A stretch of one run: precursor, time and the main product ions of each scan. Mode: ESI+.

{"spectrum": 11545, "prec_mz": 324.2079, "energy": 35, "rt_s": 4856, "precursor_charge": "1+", "peak_mz": [212.0989, 268.1187], "i": [26, 999]}

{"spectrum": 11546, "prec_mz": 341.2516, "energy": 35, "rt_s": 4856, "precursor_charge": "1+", "peak_mz": [247.1721, 307.3193, 325.4010, 334.1216], "i": [30, 51, 999, 20]}

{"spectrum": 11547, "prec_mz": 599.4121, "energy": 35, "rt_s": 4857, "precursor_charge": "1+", "peak_mz": [184.8339, 221.2128, 233.2111, 262.1878, 263.0274, 303.2823, 309.3518, 364.2684, 373.3847, 415.3511, 427.3888, 434.1353, 441.3805, 461.2667, 462.5297, 493.3257, 507.4579, 533.1470, 543.4187, 563.4263, 581.5114, 582.4323], "i": [61, 385, 71, 247, 140, 67, 78, 63, 65, 52, 71, 71, 104, 46, 57, 102, 999, 67, 56, 237, 873, 69]}

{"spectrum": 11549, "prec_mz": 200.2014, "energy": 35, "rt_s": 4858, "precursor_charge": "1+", "peak_mz": [68.9430, 70.9537, 87.9252, 95.0067, 99.9296, 113.9894, 130.0090, 143.9992, 158.0852, 170.1158, 184.1510], "i": [23, 52, 119, 105, 87, 35, 999, 239, 49, 80, 24]}

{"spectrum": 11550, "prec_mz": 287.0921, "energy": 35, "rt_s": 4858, "peak_mz": [201.0734, 202.1404, 203.0153, 215.0443, 278.0740], "i": [41, 63, 999, 24, 96]}

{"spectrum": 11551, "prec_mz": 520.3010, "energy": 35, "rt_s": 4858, "peak_mz": [183.9990, 502.4025], "i": [999, 635]}

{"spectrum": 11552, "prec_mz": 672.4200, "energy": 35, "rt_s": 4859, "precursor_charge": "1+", "peak_mz": [295.0039, 333.7117, 355.0869, 363.4009, 419.4774, 470.3406, 481.2640, 492.9614, 499.9424, 502.0712, 536.2198, 538.4687, 568.4561, 587.0026, 596.3597, 599.4369, 623.2661, 626.3428, 640.7946, 654.0242, 654.8133, 663.5159], "i": [150, 184, 82, 82, 75, 116, 109, 95, 210, 149, 102, 230, 95, 82, 122, 149, 136, 217, 88, 999, 141, 122]}

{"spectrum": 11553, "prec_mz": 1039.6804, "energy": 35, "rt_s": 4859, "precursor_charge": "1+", "peak_mz": [502.4987, 520.3778, 522.2369, 534.3855, 581.2224, 702.9544, 703.6906, 877.7344, 980.1786, 993.7053, 1021.4706], "i": [444, 999, 39, 167, 29, 60, 80, 23, 23, 23, 111]}

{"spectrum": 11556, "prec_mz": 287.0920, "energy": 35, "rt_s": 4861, "peak_mz": [200.9970, 202.1345, 203.0056, 215.1008, 269.1682, 278.2316], "i": [36, 61, 999, 23, 21, 96]}

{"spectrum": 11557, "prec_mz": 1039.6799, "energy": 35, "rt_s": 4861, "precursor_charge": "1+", "peak_mz": [502.3709, 520.4011, 703.4390, 825.3088, 911.1426, 949.6653, 980.2686, 1001.8003, 1020.7831], "i": [279, 999, 164, 23, 41, 28, 27, 26, 21]}

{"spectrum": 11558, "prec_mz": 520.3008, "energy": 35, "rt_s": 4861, "peak_mz": [183.9973, 502.4245], "i": [999, 655]}

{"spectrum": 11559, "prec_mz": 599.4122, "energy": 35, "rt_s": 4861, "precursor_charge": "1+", "peak_mz": [221.2705, 223.0976, 233.1169, 259.2712, 262.1229, 262.9759, 271.3118, 343.3483, 391.3658, 401.1364, 415.4415, 427.3512, 429.7507, 441.5199, 471.4613, 507.5104, 545.5977, 555.1215, 563.4926, 580.9365, 581.5440, 590.3839], "i": [248, 216, 57, 75, 164, 139, 45, 43, 52, 69, 45, 65, 50, 94, 47, 999, 45, 52, 139, 153, 639, 87]}

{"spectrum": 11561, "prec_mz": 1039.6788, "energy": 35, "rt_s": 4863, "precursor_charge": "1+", "peak_mz": [389.8860, 502.4515, 520.3759, 703.4941, 844.8400, 877.0768, 1021.5151], "i": [23, 523, 999, 28, 27, 23, 51]}

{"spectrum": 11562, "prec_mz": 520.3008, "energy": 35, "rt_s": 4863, "peak_mz": [183.9879, 502.4196], "i": [999, 626]}

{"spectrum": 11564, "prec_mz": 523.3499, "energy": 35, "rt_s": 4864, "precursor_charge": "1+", "peak_mz": [183.9978, 185.0475, 186.0704, 187.0237, 293.0089, 309.1790, 313.1847, 463.2616, 472.9760, 477.1171, 480.5032, 494.1884, 502.5375, 503.3093, 504.4494, 505.4052], "i": [999, 554, 488, 65, 23, 26, 29, 62, 51, 39, 27, 25, 45, 46, 922, 732]}

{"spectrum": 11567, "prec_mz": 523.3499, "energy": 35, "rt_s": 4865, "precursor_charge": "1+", "peak_mz": [184.0593, 185.0709, 186.0874, 187.0870, 297.2892, 419.1594, 446.5035, 463.4822, 465.2669, 477.2846, 479.1555, 487.3100, 503.5832, 504.5420, 505.5047, 514.3160], "i": [672, 322, 483, 74, 34, 22, 26, 36, 26, 31, 23, 88, 68, 505, 999, 79]}

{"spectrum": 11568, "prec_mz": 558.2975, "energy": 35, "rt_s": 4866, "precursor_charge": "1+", "peak_mz": [341.2765, 380.8992, 455.4609, 499.2606, 512.4725, 539.3576, 540.5012, 548.8093], "i": [24, 25, 23, 999, 23, 101, 117, 31]}

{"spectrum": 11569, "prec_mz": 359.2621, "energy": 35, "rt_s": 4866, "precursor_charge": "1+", "peak_mz": [106.0209, 251.2729, 297.3329, 298.3074, 315.3442, 323.0902, 340.3787, 341.3875], "i": [29, 107, 22, 22, 28, 28, 799, 999]}

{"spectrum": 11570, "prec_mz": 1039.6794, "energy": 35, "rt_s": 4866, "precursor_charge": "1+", "peak_mz": [502.5263, 503.3513, 520.4003, 521.4245, 572.7471, 703.4232, 704.4189, 709.5206], "i": [639, 125, 999, 275, 35, 55, 170, 42]}

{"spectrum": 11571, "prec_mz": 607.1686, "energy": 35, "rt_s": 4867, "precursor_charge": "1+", "peak_mz": [271.1596, 403.1586, 457.3660, 475.2337, 517.0998, 588.4719, 589.5068], "i": [999, 20, 25, 816, 25, 25, 76]}

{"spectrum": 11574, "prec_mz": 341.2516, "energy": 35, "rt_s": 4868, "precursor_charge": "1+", "peak_mz": [121.0459, 135.1133, 149.0682, 161.0199, 247.2572, 305.3654, 323.3129], "i": [38, 45, 34, 22, 48, 27, 999]}

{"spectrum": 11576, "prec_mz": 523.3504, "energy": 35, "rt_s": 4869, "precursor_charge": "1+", "peak_mz": [184.0055, 185.0128, 186.0717, 187.0819, 213.2245, 240.9708, 277.1985, 336.2214, 365.2531, 419.3784, 428.4506, 441.2035, 442.0835, 465.4604, 491.3624, 492.0233, 495.5609, 502.3394, 504.5917, 505.4081, 506.3491, 513.9424], "i": [999, 509, 476, 76, 39, 30, 22, 27, 24, 95, 37, 31, 26, 25, 28, 25, 28, 23, 682, 789, 67, 137]}

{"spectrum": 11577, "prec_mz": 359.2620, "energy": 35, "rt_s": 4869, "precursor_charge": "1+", "peak_mz": [121.1482, 122.8685, 135.0602, 169.1190, 171.1674, 195.1599, 211.1328, 228.9365, 239.2061, 245.0589, 247.0608, 251.2032, 256.2818, 265.2533, 277.1855, 299.3629, 314.2855, 315.3206, 323.3921, 337.3915, 342.2911, 350.2444], "i": [122, 136, 163, 258, 163, 190, 217, 230, 203, 176, 244, 783, 149, 999, 149, 284, 596, 419, 176, 204, 175, 434]}

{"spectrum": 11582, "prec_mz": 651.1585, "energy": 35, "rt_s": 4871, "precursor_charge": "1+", "peak_mz": [271.1416, 403.2979, 433.2126, 475.0105, 519.1319, 565.2209, 632.6469, 633.4457], "i": [999, 28, 33, 27, 634, 61, 25, 58]}

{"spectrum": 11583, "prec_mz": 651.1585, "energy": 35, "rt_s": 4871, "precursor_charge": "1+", "peak_mz": [271.0845, 272.1179, 404.2988, 436.9706, 475.1060, 519.1403, 520.2148, 533.6034, 565.2264, 605.8104, 607.1981, 633.6143], "i": [999, 426, 25, 23, 43, 531, 476, 20, 73, 27, 32, 175]}

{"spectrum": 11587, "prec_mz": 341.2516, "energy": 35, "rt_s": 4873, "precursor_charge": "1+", "peak_mz": [121.0190, 135.0611, 147.0133, 247.2901, 305.2948, 322.2762, 323.3058], "i": [36, 40, 21, 46, 34, 22, 999]}

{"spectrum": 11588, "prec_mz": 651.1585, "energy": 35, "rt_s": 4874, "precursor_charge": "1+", "peak_mz": [271.1515, 403.2395, 433.1196, 475.1871, 518.6284, 519.2662, 565.1527, 632.8715, 633.6750], "i": [999, 36, 50, 48, 35, 629, 39, 20, 20]}

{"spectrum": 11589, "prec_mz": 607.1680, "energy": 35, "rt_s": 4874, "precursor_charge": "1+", "peak_mz": [271.1658, 403.2656, 465.8275, 475.1863, 571.5552, 588.4965, 589.3219, 598.1666], "i": [999, 36, 26, 599, 25, 63, 53, 33]}

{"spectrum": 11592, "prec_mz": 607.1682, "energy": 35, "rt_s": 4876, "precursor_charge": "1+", "peak_mz": [271.0436, 403.3936, 475.2234, 579.6536, 589.4054], "i": [999, 40, 557, 20, 67]}

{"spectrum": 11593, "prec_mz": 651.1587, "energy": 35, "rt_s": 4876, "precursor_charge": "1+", "peak_mz": [270.9957, 272.1924, 433.3080, 434.1664, 475.0789, 476.2048, 519.1725, 520.2297, 565.5410, 633.3102, 634.5935], "i": [999, 335, 46, 45, 50, 28, 597, 348, 32, 33, 26]}

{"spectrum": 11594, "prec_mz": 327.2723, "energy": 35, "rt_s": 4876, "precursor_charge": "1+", "peak_mz": [128.9596, 142.9725, 144.0518, 214.0593, 228.1226, 249.3006, 250.2301, 282.2831, 292.2599, 297.2005, 300.3132, 309.1861, 310.2180, 311.1519], "i": [43, 29, 27, 22, 50, 54, 52, 55, 48, 21, 35, 194, 999, 28]}

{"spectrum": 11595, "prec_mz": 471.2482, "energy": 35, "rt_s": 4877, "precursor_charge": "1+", "peak_mz": [176.9875, 217.9768, 219.8343, 247.7451, 269.1383, 281.8934, 285.0307, 299.9372, 309.2272, 353.2612, 373.0433, 389.2014, 397.0746, 407.4232, 427.5223, 428.4881, 430.2039, 434.9518, 447.2739, 448.1356, 452.4652, 453.3100], "i": [122, 509, 21, 48, 42, 21, 30, 40, 33, 30, 78, 42, 24, 27, 24, 30, 999, 36, 179, 45, 51, 342]}

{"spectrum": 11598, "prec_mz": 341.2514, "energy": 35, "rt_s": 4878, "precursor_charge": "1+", "peak_mz": [307.2563, 325.2712], "i": [35, 999]}

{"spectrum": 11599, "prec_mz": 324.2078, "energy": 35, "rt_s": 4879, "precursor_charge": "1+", "peak_mz": [212.2052, 268.1738], "i": [31, 999]}

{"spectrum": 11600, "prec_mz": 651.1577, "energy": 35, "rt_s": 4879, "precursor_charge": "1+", "peak_mz": [271.0968, 272.1390, 403.2882, 404.1341, 433.1973, 434.2252, 476.0936, 502.1140, 519.1097, 520.2588, 565.1648, 606.9561, 633.5358, 634.5020], "i": [999, 352, 35, 26, 46, 32, 22, 26, 528, 372, 39, 23, 55, 36]}

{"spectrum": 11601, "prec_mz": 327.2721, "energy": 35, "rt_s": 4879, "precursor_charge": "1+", "peak_mz": [109.0377, 128.9152, 143.0040, 155.0502, 213.2019, 214.0745, 227.1845, 228.1802, 249.2708, 250.2547, 282.2246, 292.1390, 297.1861, 300.1469, 309.2641, 310.2349, 318.9770], "i": [24, 28, 37, 23, 37, 55, 28, 53, 52, 52, 66, 51, 34, 31, 364, 999, 29]}

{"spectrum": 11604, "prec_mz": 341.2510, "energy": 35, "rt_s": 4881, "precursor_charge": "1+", "peak_mz": [307.2921, 324.3945, 325.2457], "i": [49, 237, 999]}

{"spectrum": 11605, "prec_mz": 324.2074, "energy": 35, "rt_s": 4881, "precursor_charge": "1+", "peak_mz": [212.1019, 268.1294], "i": [29, 999]}

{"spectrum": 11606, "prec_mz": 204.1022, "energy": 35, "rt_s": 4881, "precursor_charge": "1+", "peak_mz": [106.9642, 135.0549, 147.0122, 162.1958, 163.0568, 173.9444, 176.1203, 188.0656, 188.9912], "i": [23, 25, 52, 21, 45, 33, 36, 83, 999]}

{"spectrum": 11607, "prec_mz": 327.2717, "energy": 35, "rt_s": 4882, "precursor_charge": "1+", "peak_mz": [110.9976, 128.9640, 143.0159, 213.0968, 214.0812, 227.1897, 228.1351, 249.3137, 250.2660, 268.2880, 269.0330, 281.2186, 282.2285, 292.2302, 299.1801, 309.2431, 310.2750, 311.1935], "i": [21, 56, 30, 57, 37, 22, 48, 54, 64, 24, 41, 28, 66, 29, 42, 370, 999, 25]}

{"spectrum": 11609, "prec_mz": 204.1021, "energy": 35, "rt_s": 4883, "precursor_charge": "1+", "peak_mz": [107.0096, 134.1466, 135.0924, 147.0284, 163.0403, 174.0803, 176.0587, 188.1991, 189.0365], "i": [29, 20, 24, 47, 44, 35, 31, 115, 999]}

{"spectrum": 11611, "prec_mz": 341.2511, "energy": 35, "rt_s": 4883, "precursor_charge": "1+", "peak_mz": [247.2138, 307.2995, 314.3918, 325.2970], "i": [21, 66, 104, 999]}

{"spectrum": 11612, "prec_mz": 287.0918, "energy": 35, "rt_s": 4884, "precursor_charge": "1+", "peak_mz": [200.9434, 202.1770, 202.9898, 268.2487, 269.2573], "i": [36, 60, 999, 20, 20]}

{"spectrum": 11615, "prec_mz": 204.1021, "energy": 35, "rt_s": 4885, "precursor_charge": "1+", "peak_mz": [107.0019, 135.0678, 146.9909, 148.0276, 163.0424, 174.0274, 175.9673, 187.9752, 189.0113], "i": [25, 20, 38, 25, 55, 43, 38, 89, 999]}

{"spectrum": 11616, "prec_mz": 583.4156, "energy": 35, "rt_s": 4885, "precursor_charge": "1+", "peak_mz": [175.1436, 195.1187, 197.0739, 221.1272, 235.2246, 247.1962, 285.0901, 359.2927, 364.2700, 377.4443, 385.4041, 399.4328, 411.4907, 425.3350, 427.4692, 443.2322, 491.4926, 509.4667, 527.4045, 547.4083, 564.6387, 565.5007], "i": [35, 33, 28, 140, 24, 34, 35, 30, 58, 46, 38, 56, 31, 112, 32, 31, 999, 28, 29, 34, 47, 263]}

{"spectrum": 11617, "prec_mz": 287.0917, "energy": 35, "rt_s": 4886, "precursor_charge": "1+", "peak_mz": [201.0263, 202.9998, 215.0951, 268.2460, 269.1960], "i": [37, 999, 20, 22, 20]}

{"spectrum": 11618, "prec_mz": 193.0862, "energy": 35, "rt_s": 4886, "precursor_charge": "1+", "peak_mz": [105.0154, 106.9399, 133.0443, 135.0168, 137.0775, 138.9346, 143.0523, 147.0733, 150.9831, 152.0489, 160.9840, 162.9433, 164.9536, 175.0128], "i": [56, 40, 53, 198, 36, 49, 25, 82, 86, 40, 341, 999, 674, 80]}

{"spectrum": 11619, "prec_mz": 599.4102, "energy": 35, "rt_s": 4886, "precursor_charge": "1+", "peak_mz": [201.0082, 203.2190, 221.1591, 223.2279, 262.0056, 263.1026, 267.1846, 359.3773, 364.3817, 379.7162, 425.4974, 437.3452, 507.4721, 515.4438, 524.4905, 543.4749, 553.5060, 555.3265, 563.4564, 581.3702, 583.5308, 590.4462], "i": [57, 90, 227, 57, 220, 162, 66, 83, 85, 66, 79, 62, 973, 951, 61, 92, 83, 116, 116, 999, 71, 101]}

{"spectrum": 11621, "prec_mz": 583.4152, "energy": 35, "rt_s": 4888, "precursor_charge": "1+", "peak_mz": [203.1833, 207.1729, 209.1585, 221.1880, 247.2016, 273.3301, 364.3668, 375.3761, 377.4097, 385.3010, 399.4916, 425.4357, 430.3747, 477.4176, 491.3929, 547.4562, 564.3988, 565.5123], "i": [27, 27, 27, 121, 29, 22, 23, 27, 42, 38, 52, 83, 24, 52, 999, 20, 33, 207]}

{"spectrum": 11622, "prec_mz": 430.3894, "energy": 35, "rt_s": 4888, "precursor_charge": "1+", "peak_mz": [311.3514], "i": [999]}

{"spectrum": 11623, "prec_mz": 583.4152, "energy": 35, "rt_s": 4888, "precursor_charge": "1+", "peak_mz": [203.1519, 207.1211, 209.2519, 221.0768, 235.2876, 247.1697, 357.2294, 364.3544, 375.3721, 377.2476, 378.4233, 385.3796, 390.3385, 399.4175, 425.4321, 426.4338, 477.4974, 491.4164, 492.5051, 547.5121, 565.5258, 566.5459], "i": [35, 30, 50, 127, 33, 32, 34, 42, 49, 81, 28, 42, 27, 35, 112, 28, 72, 999, 344, 43, 277, 111]}

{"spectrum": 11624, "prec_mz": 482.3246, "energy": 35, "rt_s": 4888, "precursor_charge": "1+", "peak_mz": [183.9950, 238.2114, 254.1444, 464.3828], "i": [370, 27, 23, 999]}

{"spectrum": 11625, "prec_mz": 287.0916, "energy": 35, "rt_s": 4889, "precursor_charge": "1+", "peak_mz": [201.0227, 203.0164, 269.0950], "i": [38, 999, 23]}

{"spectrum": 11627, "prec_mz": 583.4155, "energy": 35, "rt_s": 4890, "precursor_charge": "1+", "peak_mz": [207.1714, 209.1572, 221.1847, 247.1573, 261.1017, 364.3361, 375.3376, 377.4288, 385.4263, 399.4298, 425.4457, 438.5044, 477.4542, 491.4986, 509.4588, 547.4373, 564.6942, 565.4633], "i": [21, 25, 152, 30, 26, 26, 37, 36, 37, 57, 105, 21, 55, 999, 24, 32, 28, 174]}

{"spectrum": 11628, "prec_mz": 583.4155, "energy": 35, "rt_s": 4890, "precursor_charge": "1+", "peak_mz": [203.1803, 207.1503, 209.2258, 221.0690, 235.2709, 247.2498, 275.1864, 287.2965, 357.4207, 364.3109, 375.2922, 377.3480, 385.3984, 399.4200, 425.3812, 477.5717, 491.4440, 492.4473, 509.4311, 547.4407, 565.4918, 566.5743], "i": [37, 38, 41, 188, 31, 33, 34, 31, 30, 31, 38, 80, 51, 41, 133, 61, 999, 207, 34, 38, 251, 112]}

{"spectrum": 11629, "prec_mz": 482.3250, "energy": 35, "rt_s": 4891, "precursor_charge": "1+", "peak_mz": [183.9892, 210.2692, 463.5472, 464.4105], "i": [358, 64, 111, 999]}

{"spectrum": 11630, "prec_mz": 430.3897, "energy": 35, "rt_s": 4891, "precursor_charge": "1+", "peak_mz": [311.3134], "i": [999]}

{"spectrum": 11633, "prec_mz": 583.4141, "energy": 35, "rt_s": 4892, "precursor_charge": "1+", "peak_mz": [207.1289, 209.1195, 221.0901, 235.2354, 247.2227, 249.3059, 287.2656, 364.2643, 375.3472, 377.3370, 385.2862, 391.4164, 399.3937, 425.4144, 477.4232, 491.4080, 492.4474, 509.4839, 527.4181, 547.5289, 565.4818, 566.4808], "i": [34, 36, 170, 29, 32, 25, 23, 45, 47, 69, 45, 27, 47, 118, 61, 999, 98, 31, 25, 32, 225, 73]}

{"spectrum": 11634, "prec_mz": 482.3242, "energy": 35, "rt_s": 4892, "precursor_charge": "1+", "peak_mz": [184.0615, 210.1664, 464.3429], "i": [380, 28, 999]}

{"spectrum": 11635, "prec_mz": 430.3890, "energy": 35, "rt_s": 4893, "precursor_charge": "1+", "peak_mz": [311.3405], "i": [999]}

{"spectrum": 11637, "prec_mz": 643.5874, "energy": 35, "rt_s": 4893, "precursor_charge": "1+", "peak_mz": [211.0551, 291.0717, 361.1323, 429.3605, 431.4327, 447.3203, 448.0147, 451.3094, 459.9324, 491.2294, 503.4337, 513.7112, 547.0245, 559.5230, 567.3845, 573.3473, 584.3270, 593.1531, 607.0275, 611.5170, 625.4428, 626.3685], "i": [77, 65, 87, 60, 60, 60, 115, 60, 64, 115, 72, 80, 104, 68, 103, 60, 72, 88, 164, 147, 999, 84]}

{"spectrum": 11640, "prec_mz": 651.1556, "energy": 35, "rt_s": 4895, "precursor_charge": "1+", "peak_mz": [271.1670, 403.2310, 433.2444, 475.2940, 519.2128, 565.2268, 632.3735, 633.3278], "i": [999, 25, 42, 34, 719, 81, 29, 44]}

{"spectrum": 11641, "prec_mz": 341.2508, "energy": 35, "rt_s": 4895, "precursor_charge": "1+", "peak_mz": [109.0011, 121.0561, 135.0726, 146.8861, 149.1109, 217.1452, 231.1334, 247.3088, 305.3103, 323.2524], "i": [20, 31, 45, 22, 28, 21, 25, 48, 27, 999]}

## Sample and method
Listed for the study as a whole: Petroselinum crispum, blank sample
Instrument: LTQ-FT (Thermo Fisher Scientific)
Run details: tissue: shoot; cultivar: Paramount; treatment: cultivation shelf grown; organism: Petroselinum crispum
Dataset: LC-MS analysis of parsley
